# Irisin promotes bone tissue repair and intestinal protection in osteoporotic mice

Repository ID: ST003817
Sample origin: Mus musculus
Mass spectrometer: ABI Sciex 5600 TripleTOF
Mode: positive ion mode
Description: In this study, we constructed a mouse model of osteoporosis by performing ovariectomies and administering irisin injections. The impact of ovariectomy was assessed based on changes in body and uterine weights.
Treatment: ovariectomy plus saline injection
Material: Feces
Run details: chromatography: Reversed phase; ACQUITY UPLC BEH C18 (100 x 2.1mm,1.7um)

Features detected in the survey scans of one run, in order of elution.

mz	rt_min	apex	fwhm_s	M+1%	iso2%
85.0851	12.25	3.6e6	3	-	-
110.0203	12.26	3.9e6	29	-	-
94.0656	12.26	1.3e6	186	-	-
87.0923	12.27	5.0e6	3	-	-
101.0349	12.29	4.9e6	3	-	-
83.0610	12.32	6.6e6	3	5	-
113.0713	12.32	5.0e6	2	-	-
99.0559	12.32	2.7e6	2	-	-
76.0400	12.32	2.1e6	7	-	-
115.0505	12.32	1.9e6	4	-	-
128.1388	12.32	1.5e6	10	-	-
81.0454	12.32	1.2e6	9	-	-
710.5431	12.32	9.8e5	49	-	-
87.0923	12.33	5.0e6	4	-	-
85.0402	12.33	2.3e6	3	-	-
100.0641	12.33	1.5e6	6	-	-
97.0766	12.33	9.7e5	3	-	-
313.2739	12.36	5.2e6	34	-	-
127.1232	12.36	3.4e6	170	-	-
688.6086	12.36	2.4e6	35	46	-
100.0961	12.36	1.1e6	13	-	-
101.0712	12.38	3.5e6	6	-	-
123.0792	12.38	3.3e6	11	-	-
112.0509	12.38	1.6e6	3	-	-
110.0715	12.38	1.2e6	4	-	-
112.0873	12.38	1.1e6	6	-	-
125.0843	12.38	9.7e5	12	-	-
100.1163	12.40	3.1e6	4	-	-
139.0744	12.40	1.6e6	3	-	-
695.5705	12.40	1.5e6	45	-	-
140.0819	12.41	3.2e6	4	-	-
128.1387	12.44	1.9e6	13	-	-
103.1315	12.44	1.1e6	116	-	-
113.1157	12.45	2.0e6	157	-	-
125.1075	12.45	1.7e6	181	-	-
314.2772	12.45	1.0e6	33	-	-
111.0920	12.46	9.6e6	108	8	-
100.1157	12.46	3.9e6	5	-	-
142.1545	12.46	1.4e6	17	-	-
123.0795	12.49	3.9e6	3	-	-
101.0712	12.49	3.8e6	4	-	-
140.0819	12.49	2.4e6	2	-	-
112.0508	12.49	1.6e6	3	-	-
83.0610	12.50	7.2e6	3	-	-
101.0349	12.50	6.2e6	3	-	-
113.0712	12.50	5.7e6	2	-	-
76.0400	12.50	2.9e6	3	-	-
99.0559	12.50	2.7e6	3	-	-
85.0402	12.50	2.1e6	2	-	-
98.0936	12.50	9.7e5	3	-	-
331.2846	12.51	3.1e6	33	23	-
570.5460	12.51	1.0e6	22	-	-
87.0922	12.52	5.6e6	8	-	-
88.1126	12.53	3.3e6	155	-	-
128.1485	12.53	1.8e6	112	-	-
140.0819	12.56	3.2e6	5	-	-
101.0349	12.57	3.8e6	3	-	-
101.1095	12.57	2.1e6	71	-	-
99.1003	12.58	1.0e7	32	-	-
115.1314	12.58	3.4e6	154	5	-
663.4538	12.58	2.9e6	22	-	-
763.5617	12.58	2.6e6	22	-	-
680.4809	12.58	1.2e6	19	33	-
76.0400	12.59	2.1e6	4	-	-
99.0559	12.59	1.8e6	3	-	-
110.0203	12.60	3.6e6	9	-	-
156.1749	12.61	7.9e6	157	-	-
87.0922	12.61	6.3e6	8	-	-
762.5589	12.61	4.9e6	21	-	-
88.0762	12.61	4.3e6	27	-	-
116.1436	12.61	2.2e6	159	11	-
685.4359	12.61	1.2e6	21	46	-
100.1092	12.63	3.6e6	4	-	-
75.1005	12.63	2.6e6	21	-	-
111.0920	12.64	9.9e6	3	-	-
708.5127	12.64	2.1e6	22	35	-
100.0960	12.64	1.3e6	6	-	-
100.1161	12.65	4.2e6	9	-	-
87.0558	12.65	3.4e6	8	-	-
100.1170	12.65	1.9e6	6	-	-
128.1475	12.65	1.4e6	12	-	-
144.9823	12.66	7.2e6	17	5	47
134.0813	12.66	4.4e6	3	-	-
112.0167	12.66	2.3e6	3	-	-
786.6012	12.67	1.0e7	3	46	17
122.0814	12.67	9.7e6	3	-	-
760.5848	12.67	6.5e6	3	49	13
810.6010	12.67	6.0e6	4	50	24
784.5855	12.67	3.4e6	4	46	-
159.1495	12.67	2.9e6	2	-	-
140.0685	12.67	2.5e6	6	-	-
834.6011	12.67	1.9e6	4	59	-
130.0613	12.67	1.7e6	3	-	-
104.1074	12.67	1.7e6	25	-	-
194.1180	12.67	1.6e6	18	-	-
782.5694	12.67	1.4e6	4	59	-
152.0933	12.67	1.4e6	6	-	-
808.5839	12.67	1.3e6	3	-	-
235.0006	12.68	1.0e7	3	-	-
158.9863	12.68	1.0e7	5	-	-
91.0281	12.68	9.8e6	3	-	-
180.9902	12.68	9.7e6	9	-	-
122.5474	12.68	8.6e6	3	-	-
82.0229	12.68	7.5e6	3	-	-
82.5377	12.68	7.1e6	12	-	-
157.9888	12.68	6.1e6	3	-	-
111.0390	12.68	5.9e6	3	-	-
138.9955	12.68	5.8e6	7	-	-
154.4859	12.68	5.6e6	3	-	-
287.8892	12.68	5.5e6	3	-	-
328.9156	12.68	5.2e6	2	-	-
100.0142	12.68	4.8e6	3	-	-
112.5184	12.68	4.7e6	3	-	-
84.9603	12.68	4.7e6	3	-	-
252.9733	12.68	4.6e6	3	-	-
276.0272	12.68	4.5e6	2	-	-
312.9434	12.68	4.5e6	3	-	-
293.9999	12.68	4.5e6	3	-	-
330.9165	12.68	4.5e6	3	-	-
398.7625	12.68	4.3e6	3	46	-
92.5228	12.68	4.0e6	3	-	-
144.9571	12.68	4.0e6	3	-	-
153.9936	12.68	3.9e6	7	-	-
211.5526	12.68	3.8e6	4	20	-
151.0355	12.68	3.8e6	3	-	-
170.9854	12.68	3.7e6	3	-	-
83.5176	12.68	3.5e6	3	-	-
140.9619	12.68	3.5e6	3	-	-
143.9810	12.68	3.1e6	3	-	-
208.0398	12.68	3.0e6	3	-	-
140.9858	12.68	2.8e6	3	-	-
220.5390	12.68	2.8e6	3	-	-
97.9693	12.68	2.6e6	9	-	-
154.0052	12.68	2.5e6	3	-	-
123.0407	12.68	2.4e6	35	-	-
224.0120	12.68	2.4e6	3	-	-
91.0250	12.68	2.4e6	3	-	-
139.9634	12.68	2.3e6	9	-	-
143.9970	12.68	2.3e6	3	-	-
399.7707	12.68	2.1e6	3	-	-
171.0060	12.68	2.1e6	3	-	-
116.9623	12.68	2.0e6	3	-	-
78.9996	12.68	2.0e6	3	-	-
174.9994	12.68	2.0e6	3	-	-
254.9688	12.68	1.9e6	3	-	-
163.9911	12.68	1.8e6	5	-	-
82.0197	12.68	1.8e6	3	-	-
101.0120	12.68	1.8e6	4	-	-
160.9839	12.68	1.7e6	3	-	-
103.0323	12.68	1.6e6	3	-	-
94.5460	12.68	1.6e6	3	-	-
209.0134	12.68	1.5e6	3	-	-
129.9793	12.68	1.5e6	3	-	-
108.5179	12.68	1.4e6	3	-	-
95.0443	12.68	1.4e6	11	-	-
129.9588	12.68	1.4e6	3	-	-
111.0153	12.68	1.4e6	3	-	-
295.9955	12.68	1.3e6	3	-	-
205.0175	12.68	1.2e6	7	-	-
341.9243	12.68	1.1e6	6	-	-
250.9731	12.68	1.1e6	3	-	-
83.0381	12.68	1.0e6	8	-	-
90.0090	12.69	7.5e6	15	-	-
88.5097	12.69	7.4e6	13	-	-
406.7486	12.69	3.4e6	6	38	-
117.9598	12.69	3.4e6	5	-	-
110.5190	12.69	3.3e6	15	-	-
196.0170	12.69	1.5e6	17	-	-
224.9885	12.69	1.3e6	7	-	-
472.2467	12.69	1.3e6	3	-	-
463.2601	12.69	1.3e6	5	58	-
432.7645	12.69	1.2e6	5	-	-
627.5355	12.69	1.0e6	5	-	-
195.9939	12.70	8.8e6	8	-	-
130.5218	12.70	3.1e6	7	-	-
154.9672	12.70	2.6e6	12	-	-
108.0232	12.70	2.4e6	7	-	-
119.0139	12.70	2.0e6	7	-	-
420.7647	12.70	1.5e6	7	72	-
471.2460	12.70	1.3e6	7	-	-
407.7560	12.70	1.3e6	6	-	-
116.5244	12.72	3.5e6	7	-	-
219.5387	12.72	1.9e6	11	-	-
166.9911	12.72	1.6e6	7	-	-
193.0068	12.72	1.5e6	7	-	-
165.9832	12.73	6.3e6	11	-	-
178.9910	12.73	1.9e6	11	-	-
140.9514	12.73	1.8e6	12	-	-
109.5244	12.73	1.5e6	12	-	-
98.5156	12.73	1.2e6	8	-	-
147.9706	12.74	4.1e6	24	-	-
90.0076	12.74	2.3e6	17	-	-
181.9782	12.74	1.4e6	7	-	-
110.0165	12.76	1.9e6	13	-	-
99.0110	12.76	1.7e6	24	-	-
77.9994	12.77	5.6e6	26	-	-
93.5044	12.77	4.7e6	24	-	-
99.0128	12.77	3.5e6	23	-	-
111.9687	12.77	2.9e6	59	-	-
110.0235	12.77	1.3e6	8	-	-
90.0059	12.77	1.2e6	11	-	-
173.0305	12.78	7.4e6	26	-	-
152.9952	12.78	5.7e6	24	-	-
115.0158	12.78	3.0e6	22	-	-
249.9394	12.78	2.1e6	22	-	-
155.9909	12.78	1.5e6	25	-	-
247.9438	12.78	1.1e6	24	-	-
183.9859	12.78	1.0e6	4	-	-
94.5028	12.79	3.0e6	22	-	-
116.0152	12.79	1.9e6	23	-	-
114.9645	12.79	1.0e6	54	-	-
213.9833	12.83	4.6e6	5	-	-
131.9300	12.83	2.4e6	5	-	-
180.9508	12.83	2.0e6	14	-	-
170.9613	12.83	1.4e6	5	-	-
215.9799	12.83	1.3e6	4	-	-
189.9593	12.83	1.0e6	7	-	-
266.9385	12.84	1.3e6	4	-	-
282.9110	12.85	7.0e6	5	13	6
199.9758	12.85	3.9e6	4	-	-
147.0311	12.85	3.9e6	26	-	-
241.8842	12.85	2.2e6	4	-	-
184.0032	12.85	2.0e6	3	-	-
182.9480	12.85	1.8e6	13	-	-
201.9761	12.85	1.6e6	3	-	-
95.5022	12.86	1.8e6	24	-	-
199.0298	12.86	1.0e6	22	-	-
102.5095	12.89	6.3e6	24	-	-
235.0006	12.90	4.7e6	4	-	-
250.9731	12.90	2.0e6	4	-	-
276.0272	12.90	1.4e6	4	-	-
103.5079	12.92	3.1e6	26	-	-
169.9777	12.93	9.7e6	36	5	5
192.9767	12.93	3.7e6	28	-	-
172.9969	12.93	1.1e6	32	-	-
194.9754	12.95	2.6e6	28	-	-
104.5073	12.95	2.5e6	24	-	-
190.9797	12.97	7.2e6	26	5	-
149.9531	12.97	3.0e6	35	-	-
111.9847	12.98	1.6e6	38	-	-
121.9582	12.98	1.1e6	26	-	-
104.0091	12.99	1.6e6	43	-	-
151.9499	13.01	1.7e6	34	15	68
169.9979	13.02	1.6e6	39	-	-
129.0548	13.20	2.2e6	29	-	-
110.5221	13.33	1.9e6	8	-	-
129.0548	13.34	2.4e6	9	-	-
129.0548	13.56	2.0e6	4	-	-
129.0548	13.61	1.9e6	13	-	-
